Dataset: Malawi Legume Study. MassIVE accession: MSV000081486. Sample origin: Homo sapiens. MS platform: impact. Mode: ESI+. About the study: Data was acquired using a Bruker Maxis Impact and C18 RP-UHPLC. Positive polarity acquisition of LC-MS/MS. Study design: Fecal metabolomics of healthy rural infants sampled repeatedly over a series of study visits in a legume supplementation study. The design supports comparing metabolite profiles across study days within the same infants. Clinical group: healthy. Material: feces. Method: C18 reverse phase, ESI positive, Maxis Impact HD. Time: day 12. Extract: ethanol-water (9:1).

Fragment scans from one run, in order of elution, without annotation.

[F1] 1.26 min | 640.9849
144.069 183
191.958 131
268.930 146
271.924 136
320.013 173
329.881 167
337.206 141
457.193 136
513.040 214
528.451 136
532.679 136
541.985 267
562.008 173
582.007 272
602.019 999
625.878 152
631.873 167
634.763 157

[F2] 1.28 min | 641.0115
173.001 116
212.916 122
246.927 122
309.944 132
374.936 169
386.834 222
397.968 137
458.945 137
477.995 132
482.529 127
562.005 243
562.742 122
582.014 359
584.030 143
601.969 137
602.026 999
603.033 280
617.971 375

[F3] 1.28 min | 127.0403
84.959 459
102.967 115
121.977 46
127.039 999

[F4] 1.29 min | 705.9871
84.963 124
195.968 51
385.829 49
405.384 75
418.997 49
424.789 64
486.138 47
518.002 85
562.010 98
568.580 53
572.376 62
581.860 53
601.591 56
602.028 128
622.029 98
644.010 999
645.014 156
646.008 92

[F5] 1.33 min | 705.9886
123.997 50
298.897 52
314.965 45
331.073 102
338.014 52
358.884 45
426.875 48
528.008 47
532.951 48
540.016 48
550.803 48
602.029 201
603.018 58
622.034 47
641.012 50
644.007 999
645.013 222
685.922 52

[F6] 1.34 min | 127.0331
82.066 49
83.087 65
84.935 34
84.959 999
85.063 40
86.954 49
99.022 47
102.971 279
108.986 34
109.009 49
110.060 49
120.981 69

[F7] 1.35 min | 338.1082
105.064 787
140.902 757
142.956 999
145.104 787
159.025 757
170.995 605
193.915 696
195.008 636
223.088 938
251.174 848
254.952 575
272.003 848
282.148 848
302.060 908
303.070 666
314.851 848
335.945 696
336.182 666

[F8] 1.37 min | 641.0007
203.989 130
234.017 106
245.938 118
265.957 163
270.940 130
271.002 126
290.934 114
311.008 118
327.948 139
353.775 118
393.983 167
408.440 122
459.031 163
480.005 155
602.029 567
602.081 155
603.019 171
641.002 999

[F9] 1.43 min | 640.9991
183.959 174
232.982 75
246.946 121
254.927 151
282.693 95
308.888 88
310.941 108
332.980 82
344.947 115
503.410 121
505.948 85
525.971 92
596.755 82
596.935 98
602.026 265
603.016 259
604.047 82
641.008 999

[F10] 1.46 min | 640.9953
205.026 162
211.984 156
247.020 191
330.014 156
360.897 156
373.077 162
376.908 167
391.972 208
435.985 167
455.909 237
477.987 219
518.006 254
544.889 208
563.135 167
582.013 277
602.021 953
603.033 214
641.005 999

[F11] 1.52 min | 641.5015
181.965 107
243.931 90
309.947 123
455.983 216
501.991 120
512.873 100
518.006 210
538.273 100
562.011 100
579.954 100
582.008 103
602.023 999
603.009 216
622.021 143
622.825 100
631.013 113
637.981 187
641.503 330

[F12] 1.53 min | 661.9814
243.944 100
247.927 103
267.932 100
292.982 112
358.413 93
400.942 90
420.929 100
477.993 205
517.996 118
532.974 125
533.207 106
540.003 134
622.026 598
641.008 221
642.007 103
651.004 118
657.980 125
659.984 999

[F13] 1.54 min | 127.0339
84.958 463
102.970 260
108.045 77
108.852 45
109.031 56
109.046 37
116.971 33
120.976 62
127.038 999

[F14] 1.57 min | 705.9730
89.058 78
189.008 76
292.936 66
313.208 73
336.947 80
369.907 76
373.961 76
527.418 66
559.610 68
582.013 137
592.212 71
602.032 130
641.035 85
644.010 999
645.010 298
657.976 80
666.912 78
705.977 619

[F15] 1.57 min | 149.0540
85.046 425
99.002 553
105.034 914
119.045 722
126.010 340
130.012 722
130.091 722
131.997 999

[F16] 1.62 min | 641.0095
146.980 81
168.001 60
236.906 70
289.993 70
328.663 65
353.069 67
396.971 63
519.009 81
521.988 67
522.821 95
582.026 155
586.932 72
602.018 320
603.037 93
619.966 109
622.040 81
637.980 65
641.008 999

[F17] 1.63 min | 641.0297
178.966 224
194.057 209
245.935 268
279.981 283
282.938 224
306.980 179
347.930 171
348.996 224
378.857 186
433.008 194
436.999 209
531.921 186
538.003 186
542.008 224
545.690 306
583.019 216
599.961 291
602.019 999

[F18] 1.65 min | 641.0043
155.011 96
181.990 114
247.933 155
303.019 111
371.977 118
391.943 100
395.971 118
409.895 103
436.004 129
445.410 118
455.887 107
455.984 199
521.992 162
541.999 100
562.005 350
602.023 999
622.031 140
641.005 855

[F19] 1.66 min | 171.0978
84.958 144
88.951 59
99.074 47
109.100 55
122.024 64
124.075 55
130.008 136
133.070 51
142.980 47
143.997 76
145.050 45
147.993 51
148.020 142
150.010 81
158.977 66
159.033 91
165.020 76
171.097 999

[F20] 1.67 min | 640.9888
243.945 132
245.931 110
246.882 110
248.981 110
272.956 194
285.945 123
287.945 158
357.225 114
379.954 123
480.964 185
489.069 154
517.995 114
582.026 114
590.429 185
601.944 136
602.027 999
603.026 132
622.027 150

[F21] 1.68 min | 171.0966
99.059 59
126.061 44
128.062 32
130.020 55
130.151 32
141.026 50
146.044 29
148.019 124
149.036 44
150.014 111
156.065 34
159.066 64
160.079 101
162.007 71
167.980 39
171.097 999

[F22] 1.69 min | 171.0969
83.064 29
93.057 34
99.041 32
120.023 25
120.980 28
122.095 32
128.049 28
130.941 26
132.006 39
143.994 30
145.050 25
146.058 32
148.019 82
152.955 34
153.095 29
158.009 26
160.074 84
171.096 999

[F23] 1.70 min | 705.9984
83.021 83
271.088 38
325.964 51
338.987 46
413.972 36
491.954 43
557.244 38
582.012 53
601.979 63
602.032 116
602.273 46
603.964 38
622.026 78
643.476 53
643.895 56
644.015 999
645.030 165
677.983 54

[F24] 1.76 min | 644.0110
164.994 12
168.066 10
246.923 13
296.963 11
411.031 15
413.164 12
442.242 10
540.003 13
601.902 10
602.022 61
603.019 13
622.024 12
636.564 15
641.004 124
641.366 11
641.499 48
642.017 13
644.011 999

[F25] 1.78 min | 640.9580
204.973 236
289.942 176
290.947 148
455.982 274
479.983 137
485.455 143
489.008 143
514.497 154
522.000 236
538.013 159
538.305 159
540.002 318
562.017 187
582.018 247
602.017 999
603.021 401
630.980 165
637.973 143

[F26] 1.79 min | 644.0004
166.955 8
245.939 13
253.067 8
278.978 10
293.925 8
437.426 8
455.937 9
539.519 15
561.948 9
562.018 9
582.010 18
602.026 37
622.034 15
638.465 9
641.002 108
641.505 42
642.022 14
644.009 999

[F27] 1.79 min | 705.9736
83.059 40
290.004 36
398.027 50
412.893 49
413.970 55
524.432 38
549.081 40
572.512 47
589.989 55
602.036 132
603.019 47
621.972 36
622.022 93
622.067 65
641.537 40
644.009 999
645.012 105
704.227 36

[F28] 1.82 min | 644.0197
179.987 11
238.969 11
309.945 13
410.782 12
437.504 13
463.844 12
520.523 11
542.015 11
580.733 11
582.010 14
602.023 87
639.751 13
641.000 153
641.250 20
641.497 20
642.009 15
642.509 13
644.012 999

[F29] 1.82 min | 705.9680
183.145 70
259.027 81
269.943 67
312.949 50
330.853 54
363.980 50
366.915 61
397.035 59
471.027 52
481.948 65
593.366 52
602.029 124
622.036 120
641.515 70
644.011 999
645.017 215
646.009 57
677.904 72

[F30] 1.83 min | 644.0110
118.006 14
266.924 13
269.940 13
286.931 13
352.028 15
394.825 14
400.838 13
458.986 13
477.992 13
582.009 15
602.019 99
603.027 28
618.980 14
637.981 15
640.945 18
641.000 133
641.507 75
644.010 999

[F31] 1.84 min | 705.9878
88.113 62
167.940 52
177.009 60
320.018 48
366.143 56
397.478 64
413.502 50
491.832 58
502.439 64
540.003 92
602.025 275
622.027 74
644.006 999
644.099 50
645.011 293
662.067 60
674.342 54
705.989 389

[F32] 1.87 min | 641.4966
265.962 349
285.176 159
293.167 148
356.892 132
374.937 180
397.973 180
453.982 169
461.428 164
477.128 169
499.996 137
550.323 148
560.841 137
581.968 164
582.032 132
602.017 999
622.033 307
634.327 137
641.502 402

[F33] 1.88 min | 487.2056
148.899 78
173.077 111
175.089 68
200.073 88
214.928 72
260.935 81
293.166 189
294.178 81
311.176 999
312.177 176
326.147 68
337.858 75
369.102 72
370.826 72
385.905 94
391.084 81
427.510 120
487.203 185

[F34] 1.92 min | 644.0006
80.953 12
177.992 12
310.109 11
337.105 13
393.970 15
514.022 16
562.013 15
601.951 13
602.031 46
603.017 11
621.966 12
622.029 18
641.001 187
641.376 12
641.432 12
641.501 57
642.016 23
644.009 999

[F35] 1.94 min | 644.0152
196.983 15
209.131 15
311.947 13
330.205 19
413.976 13
415.974 13
434.067 13
435.949 13
562.020 14
582.011 18
602.025 70
622.027 14
623.741 17
637.982 13
641.003 198
641.157 14
641.498 30
644.011 999

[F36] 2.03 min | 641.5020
207.988 127
254.920 151
288.894 163
293.110 151
350.984 163
373.979 123
377.030 139
413.976 171
505.772 119
509.952 127
517.991 143
519.010 119
519.965 123
537.934 119
581.986 159
602.024 999
622.027 151
641.507 143

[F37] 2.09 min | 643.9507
211.157 121
229.958 109
330.936 106
373.909 87
374.961 90
396.017 132
421.986 94
455.975 109
493.992 113
530.691 136
562.013 113
579.092 90
582.028 215
602.019 626
625.832 94
640.317 94
641.003 999
641.506 434

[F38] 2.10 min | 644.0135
80.948 10
168.975 10
313.985 12
314.719 13
336.962 19
448.921 11
469.471 12
517.995 23
521.791 11
522.029 15
534.981 10
562.021 11
582.007 22
602.026 105
641.003 233
641.254 12
641.506 43
644.010 999

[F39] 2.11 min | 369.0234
93.067 651
115.087 651
147.115 558
197.051 743
197.979 720
225.937 720
228.877 697
229.925 697
231.947 558
247.930 999
252.016 627
254.944 627
296.697 837
309.947 581
332.955 790
338.733 999
350.000 674
360.009 651

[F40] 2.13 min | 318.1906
111.081 69
122.073 69
144.098 51
149.058 93
150.014 44
154.942 55
157.057 59
175.097 216
213.111 53
230.921 51
232.999 59
233.987 63
246.234 59
259.122 115
263.073 69
264.783 63
289.929 69
318.194 999

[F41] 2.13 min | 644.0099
171.007 17
234.916 16
242.930 19
247.935 18
333.122 17
349.006 20
415.967 18
561.985 36
562.020 33
582.017 33
602.013 106
603.020 18
603.287 17
617.969 22
641.003 139
641.206 18
641.504 104
644.012 999

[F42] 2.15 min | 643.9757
170.974 86
236.934 109
247.929 89
296.934 86
374.462 93
395.012 122
459.655 116
477.981 83
509.044 86
582.007 122
583.030 93
602.022 943
603.021 298
631.926 89
641.004 999
641.504 129
642.004 162
642.349 89

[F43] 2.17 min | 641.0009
195.953 56
248.976 64
300.046 56
333.952 86
337.113 72
522.012 58
570.754 64
578.854 64
582.025 115
586.643 62
586.983 64
594.195 125
602.029 509
617.997 58
638.001 117
638.334 64
638.677 119
640.998 999

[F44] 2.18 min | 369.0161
98.987 707
183.960 682
198.961 609
204.980 682
247.780 731
247.928 609
265.946 682
307.995 926
325.830 950
327.988 829
330.781 804
338.995 999
340.219 682
342.258 877
345.185 682
348.725 682
352.202 658
361.905 780

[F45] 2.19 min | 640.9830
181.062 142
224.133 142
225.994 147
313.947 164
316.948 142
329.957 229
375.962 186
393.969 169
406.174 147
455.983 180
463.973 153
477.479 164
504.853 147
582.012 306
597.051 218
602.021 999
622.035 147
625.236 147

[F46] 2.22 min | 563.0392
145.111 82
156.008 80
275.110 52
293.015 999
294.016 213
295.013 101
311.036 138
334.036 80
337.106 54
363.003 103
414.003 54
419.195 62
456.004 69
472.520 60
479.000 54
488.909 54
520.225 60
554.592 69

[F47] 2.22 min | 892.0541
156.009 242
157.008 31
271.032 523
272.033 31
276.973 22
289.937 24
291.939 27
315.002 31
331.958 26
349.959 23
413.974 24
477.991 24
539.964 29
540.004 50
621.431 24
622.028 999
623.030 102
624.059 34

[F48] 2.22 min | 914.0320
92.048 69
168.066 57
293.014 999
294.019 115
294.965 57
423.450 71
431.464 78
450.462 73
520.645 64
526.756 60
555.089 106
622.028 99
641.006 64
644.014 108
775.436 83
806.041 60
827.817 60
908.344 78

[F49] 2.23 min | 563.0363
156.010 77
210.884 77
293.016 999
293.985 73
294.018 112
295.014 170
311.028 84
315.047 75
321.039 95
350.269 84
363.005 82
425.231 73
427.241 90
429.686 71
467.007 95
471.029 71
521.876 64
559.770 86

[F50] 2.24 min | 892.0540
156.012 191
243.938 21
247.934 23
271.030 584
272.036 81
273.031 22
289.947 25
290.002 21
371.911 28
413.983 39
477.988 34
540.004 90
558.020 31
621.885 34
622.029 999
623.025 136
675.913 24
714.361 23

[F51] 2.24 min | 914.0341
291.213 104
293.016 999
294.024 156
295.008 91
301.098 86
311.008 86
401.192 91
429.932 104
532.841 104
558.329 75
582.156 75
603.033 83
609.493 75
622.023 91
644.017 93
670.965 88
674.973 80
690.562 78

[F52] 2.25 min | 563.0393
125.098 67
177.976 57
229.039 55
271.026 57
293.012 999
293.139 67
294.002 72
295.006 170
303.188 88
303.948 57
334.040 60
344.994 110
352.117 76
381.136 55
398.917 60
413.034 84
427.112 55
455.471 65

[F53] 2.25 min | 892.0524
93.938 35
156.011 136
269.935 32
271.031 417
272.032 38
273.023 45
290.927 26
293.025 26
331.955 53
415.980 30
455.990 39
477.989 38
540.012 48
558.011 27
621.934 54
622.026 999
623.037 184
624.030 38

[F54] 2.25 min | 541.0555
87.120 84
116.999 98
120.081 71
156.014 313
194.991 79
211.114 87
250.011 65
268.161 90
271.034 999
272.042 231
273.028 98
275.043 71
286.946 73
344.989 109
364.942 84
375.782 82
461.747 103
538.275 73

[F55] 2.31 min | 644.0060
233.193 20
240.131 17
263.242 17
338.131 19
371.973 21
438.135 18
461.872 17
518.006 18
598.018 16
598.378 16
602.025 109
618.974 20
631.013 32
637.941 20
641.000 160
641.505 54
642.007 36
644.013 999

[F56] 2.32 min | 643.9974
85.028 182
148.973 159
230.933 187
330.730 187
426.365 159
503.534 153
504.004 193
510.411 159
540.006 256
542.009 233
561.953 159
562.012 244
563.719 170
582.017 324
602.024 999
603.022 153
641.008 466
642.017 182

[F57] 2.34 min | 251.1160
85.030 73
113.025 57
131.035 102
135.073 57
141.017 81
160.079 174
162.097 59
163.099 170
175.106 50
177.023 115
189.077 106
190.085 52
195.000 52
197.099 50
206.996 64
215.951 77
232.965 50
251.115 999

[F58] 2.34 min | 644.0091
207.957 24
212.919 22
247.931 35
311.946 23
327.353 35
331.953 25
346.001 27
393.970 34
423.952 24
427.051 24
518.008 31
549.910 23
582.020 26
602.016 135
603.034 29
641.004 113
641.989 43
644.013 999

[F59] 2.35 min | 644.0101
120.080 18
150.064 15
246.924 17
270.955 20
337.091 18
381.913 16
420.965 20
451.047 18
457.994 22
472.992 20
543.914 15
602.023 88
617.968 25
641.005 368
641.508 55
641.964 21
642.037 24
644.011 999

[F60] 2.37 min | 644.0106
185.999 14
254.923 22
300.058 15
393.985 16
407.070 16
414.992 15
439.975 17
474.823 14
495.931 13
497.008 13
549.993 18
601.856 13
602.021 91
640.939 17
641.003 181
641.505 44
641.996 17
644.012 999

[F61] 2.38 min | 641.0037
237.089 155
254.944 139
262.992 111
269.935 119
272.164 111
330.943 143
339.221 119
370.450 163
400.971 107
462.864 115
463.506 218
493.223 143
522.000 147
580.977 127
602.025 745
604.038 139
604.881 131
641.006 999

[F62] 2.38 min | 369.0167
177.008 353
183.950 353
211.092 317
220.018 414
245.069 329
245.939 353
247.933 536
271.913 341
284.997 353
285.993 390
304.104 402
318.956 341
328.995 317
349.242 353
352.848 402
360.018 999
363.883 414
367.145 634

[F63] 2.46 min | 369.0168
159.123 433
208.933 666
246.926 682
247.932 999
265.956 633
267.936 433
287.988 433
297.979 433
307.997 733
337.712 466
338.965 483
338.990 549
339.220 649
349.009 899
350.010 500
358.003 466
359.986 483
369.016 616

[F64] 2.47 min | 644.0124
186.033 16
192.903 16
210.925 18
279.034 16
289.953 18
370.961 16
518.871 16
520.010 23
558.308 18
582.024 16
583.014 19
590.215 17
602.023 117
602.072 35
640.748 18
641.006 134
641.501 77
644.012 999

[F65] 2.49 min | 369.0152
124.087 373
136.007 426
152.153 346
243.941 440
243.956 586
244.160 346
246.919 346
247.935 506
254.930 346
264.931 333
288.975 426
296.931 346
337.984 346
339.002 346
340.234 346
348.723 480
355.946 426
358.011 999

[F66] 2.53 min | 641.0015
173.125 169
229.150 223
230.969 176
238.159 176
265.952 196
274.893 169
286.941 203
304.986 216
336.928 189
414.957 176
455.991 283
497.562 277
520.014 182
553.787 243
579.192 176
582.043 243
602.029 999
639.325 209

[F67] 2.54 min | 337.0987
84.045 333
184.950 276
189.814 999
196.939 266
207.934 257
215.026 209
224.902 228
242.973 209
247.069 276
263.000 238
282.963 247
287.130 209
300.336 247
303.040 247
313.217 219
314.213 209
316.050 266
335.191 219

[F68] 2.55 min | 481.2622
86.096 75
110.074 81
178.102 75
230.109 94
250.911 78
288.935 75
312.876 71
327.937 84
338.917 71
413.033 104
413.971 78
418.190 88
444.138 101
449.221 123
457.229 71
459.991 75
470.822 94
481.263 999

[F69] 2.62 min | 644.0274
201.006 85
250.913 118
284.027 88
290.009 85
331.960 121
334.970 88
337.125 118
422.205 112
435.960 109
461.526 121
525.097 100
540.005 124
540.493 91
602.021 719
603.021 130
622.045 97
641.006 999
641.503 194

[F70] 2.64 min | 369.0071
169.061 543
183.956 847
247.931 673
279.067 630
288.934 999
297.997 912
321.207 608
322.951 695
323.963 760
328.732 717
338.090 825
348.996 999
349.694 803
352.987 847
353.959 608
357.215 565
360.015 825
367.165 760

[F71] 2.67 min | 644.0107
220.041 24
274.957 31
280.949 23
315.079 25
406.918 28
559.586 23
562.007 37
582.022 30
596.967 22
601.975 25
602.025 145
605.408 23
622.033 39
638.001 23
641.002 321
641.502 112
642.010 43
644.010 999

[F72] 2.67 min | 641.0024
129.941 114
332.955 99
333.028 99
338.010 126
340.296 126
352.022 114
368.926 99
378.957 133
414.952 111
415.982 160
443.651 126
459.998 153
477.978 130
537.937 103
549.353 130
602.019 999
619.024 126
641.011 789

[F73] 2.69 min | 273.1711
128.911 50
174.986 112
195.045 85
197.011 47
210.013 82
219.017 53
240.987 73
250.924 59
250.944 56
255.138 53
267.913 53
268.109 76
268.860 59
273.168 999

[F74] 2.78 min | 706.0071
181.106 71
185.095 78
227.937 86
333.900 97
334.972 81
403.144 62
414.804 62
415.974 67
505.979 71
550.981 62
581.512 71
589.220 69
622.018 143
644.011 999
645.016 200
646.001 86
646.263 67
650.619 67
